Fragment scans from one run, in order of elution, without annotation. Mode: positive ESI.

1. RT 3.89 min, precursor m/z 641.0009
189.092;19,
217.088;16,
375.403;17,
393.977;18,
538.010;17,
582.013;23,
602.021;100,
603.024;35,
622.025;28,
637.960;17

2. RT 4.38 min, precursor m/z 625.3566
477.988;6,
540.004;13,
558.014;5,
622.028;100,
623.030;31

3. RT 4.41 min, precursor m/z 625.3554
477.988;5,
540.004;16,
541.005;4,
558.014;5,
622.028;100,
623.030;33

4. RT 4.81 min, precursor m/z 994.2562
373.160;11,
373.233;100,
374.235;34,
448.476;10,
622.021;10,
629.085;10,
644.016;32,
645.008;13,
736.099;9,
747.763;9

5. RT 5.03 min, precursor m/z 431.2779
107.084;13,
109.101;16,
133.100;19,
175.111;13,
188.150;17,
201.160;13,
295.238;15,
355.268;14,
367.254;19,
431.274;100

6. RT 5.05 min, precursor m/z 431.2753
111.117;17,
119.091;20,
141.086;17,
147.119;24,
220.048;19,
291.082;27,
354.272;18,
355.259;21,
429.258;30,
431.272;100

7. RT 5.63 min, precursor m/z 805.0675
357.279;87,
358.281;29,
413.265;100,
414.267;29,
415.281;84,
416.284;20,
431.245;18,
449.258;48,
450.260;11,
787.517;11

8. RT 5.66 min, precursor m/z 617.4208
148.071;18,
202.084;77,
315.167;100,
316.169;20,
327.166;28,
393.969;20,
455.990;12,
477.990;25,
540.007;43,
558.015;20

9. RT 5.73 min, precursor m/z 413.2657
82.945;7,
119.087;8,
121.102;9,
135.119;11,
181.120;8,
249.180;12,
331.219;7,
357.277;17,
387.142;7,
413.263;100

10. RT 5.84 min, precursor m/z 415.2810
121.103;24,
147.118;38,
160.122;24,
161.135;24,
175.145;22,
331.211;34,
337.248;23,
355.259;26,
357.278;37,
415.279;100

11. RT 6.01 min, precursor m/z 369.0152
103.009;12,
120.975;11,
155.021;14,
167.987;11,
243.135;12,
247.931;16,
268.262;100,
269.269;38,
271.931;12,
351.952;13

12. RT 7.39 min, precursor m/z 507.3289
111.046;13,
195.928;11,
228.068;10,
292.886;11,
322.029;11,
360.130;13,
379.815;13,
391.697;11,
421.219;11,
507.328;100

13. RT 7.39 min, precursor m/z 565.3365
80.948;14,
98.103;12,
155.098;21,
211.093;14,
216.099;12,
319.053;14,
354.774;13,
487.183;12,
562.399;28,
565.334;100

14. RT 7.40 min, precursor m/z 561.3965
119.087;7,
162.077;7,
164.920;11,
165.098;8,
172.097;9,
214.044;7,
400.055;8,
475.208;7,
486.170;8,
561.395;100

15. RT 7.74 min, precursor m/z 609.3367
254.094;11,
268.943;11,
306.950;11,
336.937;13,
344.008;11,
365.223;10,
459.976;11,
503.823;12,
524.186;10,
609.341;100

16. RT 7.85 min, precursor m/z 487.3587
107.085;3,
175.143;3,
186.124;4,
233.158;4,
276.055;3,
331.292;3,
341.028;4,
359.259;3,
485.365;4,
487.360;100

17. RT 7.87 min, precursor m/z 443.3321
111.039;4,
132.987;4,
163.150;4,
175.153;4,
186.920;4,
210.106;4,
227.057;4,
321.243;4,
356.131;5,
443.335;100

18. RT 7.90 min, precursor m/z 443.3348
90.977;9,
124.121;8,
131.080;8,
135.006;11,
233.064;9,
301.140;8,
322.229;11,
345.023;9,
440.421;7,
443.333;100

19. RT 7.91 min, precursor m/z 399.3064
90.975;7,
93.079;7,
115.962;14,
164.155;6,
179.048;8,
186.969;7,
201.130;7,
215.140;13,
393.977;7,
399.307;100

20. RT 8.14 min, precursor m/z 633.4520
108.066;13,
186.919;10,
218.858;11,
223.884;9,
258.930;10,
286.935;11,
340.837;10,
359.022;15,
372.243;10,
633.454;100

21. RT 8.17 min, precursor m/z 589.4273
156.955;10,
177.106;8,
178.118;9,
219.883;9,
299.125;9,
315.018;10,
332.933;9,
445.748;8,
587.552;8,
589.430;100

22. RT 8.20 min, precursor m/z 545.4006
88.080;11,
143.017;14,
184.889;9,
186.113;8,
222.915;9,
259.062;7,
333.278;7,
388.105;7,
505.167;8,
545.401;100

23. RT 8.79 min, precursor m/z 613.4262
138.072;9,
139.078;11,
172.091;22,
187.123;10,
242.160;9,
262.252;9,
302.798;10,
303.092;9,
304.978;11,
613.425;100

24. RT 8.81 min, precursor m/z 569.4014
153.078;6,
168.075;7,
184.886;6,
252.885;7,
255.122;6,
266.844;6,
289.148;6,
292.070;6,
537.235;6,
569.400;100

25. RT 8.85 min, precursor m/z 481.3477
152.008;10,
160.981;6,
197.056;6,
244.843;7,
271.079;6,
281.105;8,
324.255;7,
356.957;7,
374.314;6,
481.348;100

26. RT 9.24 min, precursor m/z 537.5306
81.071;16,
147.126;13,
184.055;14,
225.192;13,
227.903;13,
281.293;27,
282.281;100,
283.279;38,
298.156;16,
299.303;22

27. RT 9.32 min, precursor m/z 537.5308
128.953;6,
184.886;5,
187.058;6,
212.177;6,
227.090;6,
261.120;5,
282.278;100,
283.280;17,
299.305;15,
450.158;7

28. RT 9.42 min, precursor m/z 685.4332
80.946;7,
138.907;9,
162.997;6,
184.888;7,
275.094;8,
301.174;8,
497.266;9,
546.639;8,
609.474;6,
685.430;100

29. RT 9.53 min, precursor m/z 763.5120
101.073;100,
102.061;11,
110.070;15,
184.073;13,
266.857;11,
285.190;12,
332.117;12,
391.276;14,
551.327;10,
607.409;13

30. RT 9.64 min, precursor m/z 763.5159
101.071;100,
148.051;11,
284.812;13,
286.183;10,
312.095;8,
328.050;8,
342.778;8,
348.021;8,
607.390;9,
674.986;8

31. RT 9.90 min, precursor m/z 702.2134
149.051;30,
223.064;54,
281.050;33,
285.011;24,
297.078;26,
299.063;24,
341.011;40,
355.070;100,
356.070;23,
357.065;27

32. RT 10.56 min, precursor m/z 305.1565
80.948;6,
146.062;6,
190.100;7,
195.102;6,
198.104;6,
213.059;9,
261.229;6,
291.116;6,
303.144;10,
305.157;100

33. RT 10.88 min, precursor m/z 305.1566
119.083;7,
137.109;9,
146.938;8,
149.132;8,
180.947;7,
191.126;9,
200.141;8,
263.103;8,
303.159;9,
305.156;100

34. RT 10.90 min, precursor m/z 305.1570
86.108;10,
102.914;8,
159.094;7,
165.040;7,
189.998;7,
191.126;7,
212.128;7,
231.002;9,
303.149;15,
305.158;100

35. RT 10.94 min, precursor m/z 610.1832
149.047;25,
221.085;25,
239.094;44,
240.094;40,
267.001;33,
282.052;26,
285.010;48,
299.062;39,
355.070;100,
356.070;47

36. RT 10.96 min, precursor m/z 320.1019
96.083;12,
134.069;11,
135.082;16,
139.095;11,
176.143;73,
177.145;14,
184.071;11,
252.115;100,
253.115;13,
254.114;45

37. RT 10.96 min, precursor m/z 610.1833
221.084;29,
239.092;17,
240.094;16,
266.997;17,
285.010;22,
299.059;17,
355.070;100,
356.071;18,
357.075;26,
400.979;23

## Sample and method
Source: Rattus norvegicus
MS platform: maXis
Preparation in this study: Fecal pellets (50 mg) extracted in 50% MeOH with bead homogenization, lyophilized and resuspended. Kinetex C18 UHPLC with a water/acetonitrile formic acid gradient, positive ESI, data-dependent MS/MS.
Method: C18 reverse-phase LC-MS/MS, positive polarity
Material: feces
Title: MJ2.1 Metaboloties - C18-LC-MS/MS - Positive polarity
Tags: MJ2.1 metabolites
